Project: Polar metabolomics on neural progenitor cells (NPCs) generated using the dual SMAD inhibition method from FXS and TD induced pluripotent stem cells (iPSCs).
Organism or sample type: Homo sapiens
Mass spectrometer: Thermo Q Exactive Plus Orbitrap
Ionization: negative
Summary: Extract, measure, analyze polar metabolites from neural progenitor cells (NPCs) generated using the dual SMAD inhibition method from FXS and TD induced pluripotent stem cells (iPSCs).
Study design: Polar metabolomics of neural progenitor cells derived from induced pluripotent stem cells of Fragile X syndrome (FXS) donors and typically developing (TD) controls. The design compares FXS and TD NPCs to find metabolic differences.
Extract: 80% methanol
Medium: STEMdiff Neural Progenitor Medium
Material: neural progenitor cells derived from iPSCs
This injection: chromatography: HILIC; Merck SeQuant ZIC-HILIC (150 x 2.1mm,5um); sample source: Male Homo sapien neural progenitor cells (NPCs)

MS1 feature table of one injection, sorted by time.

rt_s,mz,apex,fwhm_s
276,199.081,2.3e5,18
276,148.014,2.2e5,7
276,148.070,2.1e5,43
276,171.030,2.1e5,10
276,170.071,2.1e5,48
276,101.034,2.0e5,30
276,201.041,1.9e5,11
276,192.088,1.9e5,13
276,192.041,1.8e5,13
276,188.046,1.7e5,9
276,160.087,1.6e5,11
276,223.083,1.6e5,6
276,151.025,1.6e5,6
276,185.057,1.5e5,14
276,219.052,1.5e5,7
276,163.025,1.4e5,13
276,205.109,1.4e5,31
277,166.061,1.0e6,104
277,117.019,9.7e5,23
277,100.039,9.3e5,113
277,135.066,8.7e5,61
277,115.014,7.2e5,26
277,137.046,5.6e5,31
277,94.040,4.5e5,57
277,119.035,3.4e5,10
277,137.071,3.3e5,61
277,85.039,3.0e5,11
277,84.044,2.9e5,63
277,125.071,2.9e5,61
277,106.048,2.9e5,19
277,93.027,2.1e5,9
277,72.008,1.9e5,97
277,207.052,1.8e5,16
277,153.041,1.8e5,7
277,126.066,1.7e5,11
277,124.039,1.7e5,81
277,175.098,1.7e5,11
277,96.019,1.6e5,13
277,148.087,1.6e5,13
277,198.041,1.5e5,7
277,203.068,1.5e5,9
277,195.088,1.5e5,20
277,101.982,1.4e5,10
277,80.024,1.4e5,10
277,96.032,1.3e5,9
277,139.069,1.3e5,7
279,194.056,2.5e5,9
279,148.006,1.4e5,13
279,192.052,1.3e5,7
280,110.023,5.9e5,105
280,115.002,1.7e5,16
282,181.050,8.2e5,16
283,122.966,1.4e5,7
284,178.017,1.9e5,13
284,243.062,1.9e5,19
286,204.064,1.7e5,14
287,83.032,2.3e5,73
287,142.061,1.8e5,16
287,192.088,1.7e5,14
287,163.050,1.7e5,6
289,172.070,4.1e5,44
289,107.049,3.2e5,23
289,220.083,3.1e5,5
289,173.065,2.0e5,10
289,270.111,2.0e5,7
289,188.046,1.9e5,6
289,148.014,1.7e5,7
289,178.081,1.6e5,9
289,108.027,1.6e5,11
289,178.025,1.6e5,9
289,147.074,1.6e5,16
289,271.131,1.5e5,7
289,156.030,1.5e5,6
290,94.989,5.4e5,14
290,147.044,2.5e5,13
290,96.019,1.4e5,11
290,220.936,1.2e5,29
291,351.133,5.0e5,13
291,106.036,3.3e5,7
291,338.037,3.3e5,13
291,106.043,2.9e5,30
291,148.070,2.2e5,17
291,103.998,2.0e5,24
291,199.098,2.0e5,31
291,153.041,1.7e5,14
291,87.019,1.3e5,6
293,258.921,2.8e5,53
293,186.066,1.5e5,9
294,244.120,1.7e5,90
294,125.054,1.6e5,6
294,143.081,1.4e5,11
296,298.914,1.7e5,49
297,103.039,1.7e5,17
297,212.074,1.6e5,11
297,150.022,1.4e5,11
299,154.946,3.2e5,41
299,170.996,2.9e5,127
303,132.019,1.1e6,16
303,96.008,1.0e6,43
303,139.050,9.9e5,43
303,140.045,9.9e5,21
303,115.014,9.3e5,21
303,113.034,9.1e5,23
303,98.035,8.9e5,10
303,133.059,8.8e5,113
303,191.093,8.0e5,115
303,159.030,7.9e5,14
303,127.050,7.9e5,94
303,97.003,7.8e5,9
303,116.034,7.6e5,27
303,104.024,7.5e5,9
303,193.072,7.3e5,14
303,179.056,7.1e5,17
303,151.061,6.7e5,27
303,135.019,6.6e5,30
303,151.050,6.4e5,43
303,100.998,6.4e5,6
303,143.035,5.7e5,14
303,176.046,5.6e5,30
303,100.003,5.6e5,23
303,84.027,5.5e5,93
303,149.035,5.2e5,14
303,180.077,5.2e5,29
303,79.029,4.5e5,10
303,168.040,4.2e5,27
303,144.019,4.1e5,10
303,117.044,4.1e5,16
303,124.014,4.0e5,9
303,85.003,3.9e5,19
303,182.056,3.8e5,13
303,112.003,3.5e5,7
303,72.992,3.5e5,21
303,180.040,3.4e5,30
303,132.029,3.3e5,20
303,167.056,3.3e5,33
303,155.045,3.2e5,51
303,99.055,3.2e5,90
303,139.014,2.9e5,30
303,198.953,2.7e5,57
303,195.067,2.3e5,13
303,176.093,2.1e5,27
303,106.004,2.0e5,7
303,245.115,1.8e5,10
303,284.127,1.7e5,4
303,223.083,1.3e5,4
303,226.109,2.4e5,14
303,276.100,1.4e5,40
304,165.077,1.1e6,107
304,200.093,1.1e6,27
304,201.077,1.1e6,30
304,212.094,1.0e6,43
304,119.060,9.9e5,90
304,147.030,9.3e5,14
304,174.066,9.0e5,31
304,200.057,8.9e5,26
304,155.035,8.7e5,13
304,204.088,8.5e5,16
304,196.062,8.5e5,38
304,205.072,8.3e5,14
304,203.093,8.2e5,27
304,162.077,8.2e5,44
304,156.056,7.8e5,27
304,199.062,7.8e5,11
304,211.073,7.2e5,26
304,241.084,7.0e5,4
304,169.051,7.0e5,14
304,255.100,6.9e5,14
304,243.100,6.9e5,21
304,177.041,6.9e5,17
304,142.040,6.8e5,16
304,203.057,6.8e5,16
304,229.084,6.7e5,4
304,188.093,6.2e5,27
304,215.093,5.9e5,10
304,230.068,5.9e5,4
304,226.073,5.9e5,10
304,176.057,5.6e5,16
304,185.046,5.6e5,27
304,115.029,5.4e5,13
304,182.046,5.3e5,27
304,242.105,5.3e5,4
304,223.073,5.2e5,4
304,189.041,5.2e5,14
304,190.061,4.6e5,13
304,201.089,4.4e5,43
304,108.032,4.3e5,14
304,217.073,4.3e5,27
304,172.051,4.3e5,16
304,244.084,4.2e5,4
304,215.068,4.1e5,10
304,187.073,4.0e5,26
304,174.041,3.9e5,26
304,93.044,3.9e5,31
304,238.084,3.9e5,3
304,178.072,3.8e5,23
304,126.030,3.7e5,43
304,206.068,3.6e5,10
304,220.083,3.6e5,5
304,227.068,3.6e5,4
304,149.082,3.3e5,14
